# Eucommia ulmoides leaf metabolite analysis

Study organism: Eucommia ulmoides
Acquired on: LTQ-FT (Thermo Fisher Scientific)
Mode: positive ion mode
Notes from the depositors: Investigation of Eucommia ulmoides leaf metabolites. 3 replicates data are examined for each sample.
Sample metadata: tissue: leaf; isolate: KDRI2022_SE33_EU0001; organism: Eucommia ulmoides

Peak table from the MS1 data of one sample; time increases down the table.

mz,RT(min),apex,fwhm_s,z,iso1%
609.216,21.74,1.3e4,15,-,-
964.284,21.74,1.2e4,10,1,64
377.042,21.77,3.2e4,14,-,-
453.140,21.77,2.8e4,9,-,-
351.105,21.77,2.8e4,7,-,-
601.108,21.77,2.8e4,28,-,-
1187.425,21.77,2.6e4,22,1,69
898.279,21.77,1.8e4,16,1,27
376.043,21.77,1.5e4,34,-,-
346.150,21.82,5.7e4,10,-,-
924.294,21.84,5.6e4,15,1,48
308.001,21.84,5.3e4,13,-,-
929.250,21.84,2.8e4,15,1,55
346.141,21.84,1.4e4,16,-,-
1048.309,21.84,1.4e4,16,-,-
1176.265,21.89,2.1e4,12,2,121
598.115,21.89,1.8e4,12,-,-
445.147,21.89,1.6e4,10,-,-
473.110,21.89,1.4e4,14,-,-
1031.284,21.89,1.3e4,12,-,-
289.071,21.89,1.3e4,12,-,-
887.679,21.89,1.3e4,9,-,-
320.134,21.89,1.2e4,19,-,-
1179.276,21.91,6.7e4,22,1,60
811.294,21.91,4.7e4,9,1,57
370.592,21.91,4.6e4,30,2,30
887.196,21.91,3.6e4,9,2,96
271.188,21.91,1.9e4,42,-,-
598.099,21.94,1.4e4,10,2,65
377.042,22.01,2.6e4,29,-,-
1134.440,22.01,2.4e4,10,1,54
521.260,22.01,1.9e4,11,-,-
325.090,22.01,1.5e4,4,-,-
1117.415,22.01,1.5e4,6,1,55
534.182,22.01,1.3e4,19,-,-
1339.394,22.01,1.3e4,11,-,-
309.999,22.04,2.7e4,10,1,23
424.254,22.04,2.0e4,8,-,-
539.270,22.04,1.7e4,9,-,-
725.230,22.06,1.9e4,12,1,23
1007.354,22.06,1.2e4,10,-,-
759.200,22.09,4.1e4,12,1,39
778.278,22.09,3.9e4,12,1,38
309.998,22.09,3.9e4,34,-,-
577.177,22.09,2.3e4,14,-,-
783.233,22.09,2.1e4,12,1,38
429.210,22.12,5.6e4,11,1,23
424.254,22.12,4.4e4,8,1,24
308.001,22.12,4.0e4,19,-,-
1173.307,22.15,1.4e4,17,-,-
1177.260,22.19,1.7e4,18,1,68
611.288,22.19,1.3e4,51,-,-
905.192,22.23,1.7e4,20,1,53
1188.299,22.23,1.4e4,21,-,-
883.191,22.28,2.9e4,28,-,-
595.145,22.28,2.4e4,22,1,42
884.213,22.31,6.4e4,28,1,30
1171.273,22.31,5.3e4,37,1,68
883.158,22.31,2.4e4,28,-,-
729.152,22.31,2.2e4,15,1,26
415.092,22.34,1.5e4,19,-,-
406.171,22.34,1.4e4,7,-,-
411.126,22.34,1.2e4,7,-,-
311.995,22.37,1.4e4,28,-,-
718.258,22.37,1.3e4,25,-,-
718.292,22.40,6.9e4,13,1,26
678.298,22.40,6.6e4,11,1,28
1123.679,22.40,6.6e4,87,-,-
723.247,22.40,4.3e4,20,1,49
521.202,22.40,2.8e4,15,-,-
1230.367,22.40,2.1e4,11,1,72
707.217,22.40,1.8e4,15,-,-
884.161,22.40,1.7e4,26,-,-
884.195,22.40,1.6e4,16,-,-
718.280,22.40,1.5e4,15,1,71
757.219,22.40,1.4e4,9,-,-
639.190,22.40,1.2e4,11,-,-
350.112,22.43,5.9e4,13,2,26
481.207,22.43,3.6e4,10,-,-
845.310,22.43,3.0e4,10,2,99
313.121,22.43,2.3e4,9,-,-
313.126,22.43,2.3e4,11,-,-
331.130,22.43,2.3e4,13,-,-
745.224,22.43,2.0e4,11,-,-
678.266,22.43,1.7e4,9,-,-
680.213,22.43,1.7e4,9,2,49
350.104,22.43,1.6e4,11,-,-
1155.244,22.43,1.5e4,30,1,65
618.240,22.43,1.5e4,12,-,-
226.073,22.43,1.4e4,15,-,-
1155.190,22.43,1.4e4,28,1,67
515.161,22.43,1.2e4,9,-,-
348.169,22.46,5.9e4,13,-,-
741.259,22.46,3.5e4,13,1,45
411.126,22.46,2.5e4,8,-,-
705.235,22.46,1.7e4,12,-,-
709.247,22.46,1.3e4,11,-,-
353.125,22.50,5.8e4,15,-,-
406.171,22.50,5.0e4,10,-,-
1124.683,22.50,4.7e4,45,-,-
623.195,22.50,4.1e4,15,1,29
377.178,22.50,2.1e4,8,-,-
556.239,22.50,2.0e4,17,-,-
587.285,22.50,1.7e4,13,-,-
736.303,22.50,1.6e4,11,-,-
1119.727,22.50,1.4e4,32,-,-
308.001,22.53,4.2e4,26,-,-
675.225,22.53,2.6e4,10,-,-
561.195,22.53,2.2e4,10,-,-
695.212,22.53,1.3e4,8,-,-
764.298,22.53,1.3e4,8,-,-
690.261,22.56,3.5e4,10,-,-
377.178,22.56,2.4e4,8,-,-
607.143,22.56,2.2e4,8,-,-
859.215,22.59,4.4e4,18,1,39
377.042,22.59,2.7e4,26,-,-
846.226,22.59,2.0e4,17,-,-
467.119,22.59,1.9e4,16,-,-
1125.686,22.59,1.6e4,83,-,-
361.132,22.63,2.3e4,18,-,-
411.198,22.66,3.2e4,9,-,-
610.275,22.66,1.2e4,76,-,-
867.164,22.70,5.0e4,11,1,30
308.001,22.70,4.6e4,13,-,-
867.132,22.70,3.8e4,17,1,29
1209.276,22.70,3.6e4,13,1,49
713.156,22.70,3.6e4,17,1,28
360.126,22.70,2.4e4,22,1,16
1187.294,22.70,2.3e4,11,1,60
864.173,22.70,1.3e4,12,2,70
406.244,22.73,6.8e4,9,-,-
845.222,22.73,5.1e4,17,-,-
613.124,22.73,3.3e4,13,2,41
753.295,22.73,2.2e4,11,-,-
411.188,22.73,2.1e4,11,-,-
412.203,22.73,2.0e4,9,-,-
365.075,22.73,1.9e4,17,-,-
702.225,22.77,6.7e4,13,1,23
707.180,22.77,5.3e4,15,1,38
360.120,22.77,3.4e4,18,1,18
709.198,22.77,2.1e4,23,-,-
504.207,22.77,1.5e4,9,-,-
591.155,22.77,1.3e4,25,-,-
951.377,22.77,1.3e4,14,-,-
743.205,22.81,2.2e4,12,-,-
377.178,22.81,1.7e4,12,-,-
504.208,22.84,1.2e4,8,-,-
471.150,22.87,2.4e4,16,-,-
613.138,22.87,1.9e4,27,1,36
747.269,22.87,1.6e4,10,-,-
742.314,22.87,1.4e4,14,-,-
488.177,22.87,1.3e4,12,-,-
400.218,22.90,3.5e4,6,-,-
493.132,22.90,2.8e4,16,-,-
608.183,22.90,2.6e4,27,-,-
774.204,22.90,2.5e4,12,-,-
782.402,22.90,2.5e4,8,-,-
720.307,22.90,1.7e4,10,-,-
725.264,22.90,1.5e4,12,-,-
675.248,22.90,1.3e4,8,-,-
405.173,22.94,5.0e4,8,-,-
773.174,22.94,4.0e4,12,1,43
787.358,22.94,3.8e4,8,-,-
795.197,22.94,3.7e4,12,-,-
383.191,22.94,2.8e4,10,-,-
380.032,22.94,2.7e4,8,-,-
591.194,22.94,2.5e4,10,-,-
978.363,22.94,2.4e4,10,1,49
983.317,22.94,1.4e4,8,1,60
463.157,22.94,1.2e4,6,-,-
591.183,22.97,6.1e4,13,1,22
778.264,22.97,5.3e4,14,1,49
783.192,22.97,4.6e4,13,1,34
783.218,22.97,4.0e4,14,1,32
503.155,22.97,2.7e4,13,1,18
403.157,22.97,2.3e4,19,-,-
707.218,22.97,2.1e4,13,-,-
743.241,22.97,1.9e4,13,-,-
545.166,22.97,1.9e4,10,-,-
420.615,22.97,1.8e4,10,-,-
725.195,22.97,1.7e4,14,1,30
485.163,22.97,1.5e4,10,-,-
778.237,23.01,5.7e4,13,1,38
485.145,23.01,3.6e4,13,-,-
563.176,23.01,2.7e4,13,-,-
778.297,23.01,1.9e4,8,-,-
577.176,23.01,1.7e4,10,-,-
463.215,23.01,1.5e4,8,-,-
783.253,23.01,1.2e4,8,-,-
398.202,23.04,2.8e4,12,-,-
463.145,23.04,1.2e4,12,-,-
380.032,23.08,3.5e4,10,-,-
556.239,23.08,3.1e4,13,1,31
561.195,23.08,2.9e4,18,1,21
379.039,23.08,2.0e4,11,-,-
411.127,23.08,1.9e4,12,-,-
271.188,23.08,1.8e4,39,-,-
406.171,23.08,1.7e4,8,-,-
303.142,23.08,1.6e4,10,-,-
715.186,23.08,1.3e4,23,-,-
